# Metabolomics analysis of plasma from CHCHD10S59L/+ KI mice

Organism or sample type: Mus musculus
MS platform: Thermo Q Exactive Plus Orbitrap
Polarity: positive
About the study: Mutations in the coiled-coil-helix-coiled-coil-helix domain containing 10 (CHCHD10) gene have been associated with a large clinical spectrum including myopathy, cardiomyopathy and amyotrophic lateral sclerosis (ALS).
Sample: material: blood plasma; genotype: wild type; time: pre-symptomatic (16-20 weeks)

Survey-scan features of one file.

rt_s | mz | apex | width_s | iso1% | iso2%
145 | 89.039 | 3.1e5 | 5 | - | -
145 | 248.084 | 2.7e5 | 7 | - | -
145 | 176.953 | 2.7e5 | 9 | - | -
145 | 131.930 | 2.1e6 | 9 | - | -
145 | 244.080 | 1.6e6 | 10 | 9 | -
145 | 213.983 | 1.1e6 | 9 | - | -
145 | 174.957 | 6.9e5 | 8 | - | -
145 | 423.432 | 5.7e5 | 4 | 34 | -
145 | 314.197 | 5.6e5 | 5 | - | -
145 | 215.980 | 4.1e5 | 4 | - | -
145 | 329.031 | 3.9e5 | 6 | - | -
145 | 549.085 | 3.6e5 | 7 | - | -
145 | 171.960 | 3.2e5 | 3 | - | -
145 | 170.961 | 3.1e5 | 3 | - | -
145 | 462.951 | 2.7e5 | 5 | - | -
146 | 233.983 | 1.0e6 | 12 | - | -
146 | 128.062 | 6.0e5 | 2 | - | -
146 | 416.112 | 5.7e5 | 3 | - | -
146 | 257.114 | 4.6e5 | 5 | - | -
146 | 431.217 | 2.8e5 | 7 | - | -
146 | 144.094 | 2.5e5 | 8 | - | -
146 | 174.954 | 1.3e6 | 8 | - | -
146 | 235.072 | 3.4e5 | 5 | - | -
146 | 217.061 | 3.4e5 | 4 | - | -
146 | 421.925 | 2.5e5 | 8 | - | -
146 | 128.016 | 1.3e6 | 8 | - | -
146 | 165.028 | 9.6e5 | 8 | - | -
146 | 270.967 | 7.4e5 | 8 | - | -
146 | 149.941 | 5.2e5 | 7 | - | -
146 | 315.192 | 5.1e5 | 5 | - | -
146 | 114.067 | 5.0e5 | 45 | - | -
146 | 155.975 | 3.9e5 | 7 | - | -
146 | 133.931 | 3.4e5 | 4 | - | -
146 | 167.044 | 3.0e5 | 4 | - | -
146 | 116.062 | 2.5e5 | 4 | - | -
147 | 154.078 | 4.0e5 | 4 | - | -
147 | 195.993 | 3.7e5 | 5 | - | -
147 | 453.030 | 3.5e5 | 5 | - | -
147 | 219.027 | 5.2e5 | 10 | - | -
147 | 445.217 | 4.3e5 | 4 | - | -
147 | 129.935 | 2.6e5 | 3 | - | -
147 | 340.395 | 2.5e5 | 6 | - | -
147 | 378.210 | 1.4e6 | 13 | 15 | -
147 | 291.244 | 9.0e5 | 10 | - | -
147 | 139.988 | 8.4e5 | 40 | - | -
147 | 146.981 | 6.1e5 | 13 | - | -
147 | 445.253 | 5.2e5 | 7 | - | -
147 | 223.995 | 4.9e5 | 4 | - | -
147 | 469.253 | 4.8e5 | 17 | - | -
147 | 169.978 | 4.5e5 | 10 | - | -
147 | 128.062 | 4.4e5 | 3 | - | -
147 | 165.983 | 2.8e5 | 5 | - | -
147 | 61.041 | 1.8e6 | 2 | - | -
147 | 154.123 | 1.6e6 | 25 | - | -
147 | 151.116 | 9.7e5 | 2 | - | -
147 | 154.991 | 5.1e5 | 10 | - | -
148 | 133.927 | 7.4e5 | 4 | - | -
148 | 451.032 | 7.3e5 | 8 | - | -
148 | 485.248 | 4.0e5 | 22 | - | -
148 | 508.829 | 2.6e5 | 17 | - | -
148 | 113.964 | 8.5e5 | 11 | - | -
148 | 414.017 | 5.5e5 | 5 | - | -
148 | 205.057 | 3.1e5 | 10 | - | -
148 | 402.016 | 1.3e6 | 5 | - | -
148 | 300.291 | 4.4e5 | 11 | - | -
148 | 294.004 | 1.6e6 | 9 | - | -
148 | 221.166 | 5.1e5 | 8 | - | -
148 | 414.047 | 4.0e5 | 9 | - | -
148 | 117.074 | 2.5e5 | 42 | - | -
149 | 83.061 | 1.4e6 | 29 | - | -
149 | 111.021 | 2.5e5 | 3 | - | -
149 | 404.017 | 6.5e5 | 5 | 18 | 40
149 | 110.021 | 6.2e5 | 3 | - | -
149 | 274.979 | 6.1e5 | 5 | - | -
149 | 304.006 | 4.5e5 | 4 | - | -
149 | 275.994 | 4.0e5 | 10 | - | -
149 | 141.984 | 3.7e5 | 7 | - | -
149 | 144.982 | 1.3e6 | 14 | - | -
149 | 261.982 | 3.6e5 | 3 | - | -
150 | 98.513 | 5.6e5 | 5 | - | -
150 | 154.967 | 3.3e5 | 12 | - | -
150 | 420.235 | 2.5e5 | 6 | - | -
150 | 162.076 | 1.8e6 | 11 | - | -
150 | 223.145 | 7.8e5 | 7 | - | -
150 | 426.186 | 3.0e5 | 4 | - | -
150 | 401.020 | 3.0e5 | 5 | - | -
150 | 169.097 | 2.8e5 | 5 | - | -
150 | 197.165 | 2.6e5 | 6 | - | -
150 | 85.029 | 1.1e6 | 5 | - | -
150 | 342.141 | 8.5e5 | 3 | 17 | -
150 | 97.029 | 5.1e5 | 5 | - | -
150 | 127.039 | 4.3e5 | 6 | - | -
150 | 138.043 | 2.5e5 | 5 | - | -
151 | 180.087 | 1.9e6 | 6 | 8 | -
151 | 198.098 | 1.9e6 | 5 | - | -
151 | 145.050 | 9.3e5 | 6 | - | -
151 | 163.060 | 3.4e5 | 5 | - | -
151 | 174.969 | 2.8e5 | 7 | - | -
151 | 186.124 | 5.4e5 | 5 | - | -
151 | 289.177 | 2.0e6 | 4 | - | -
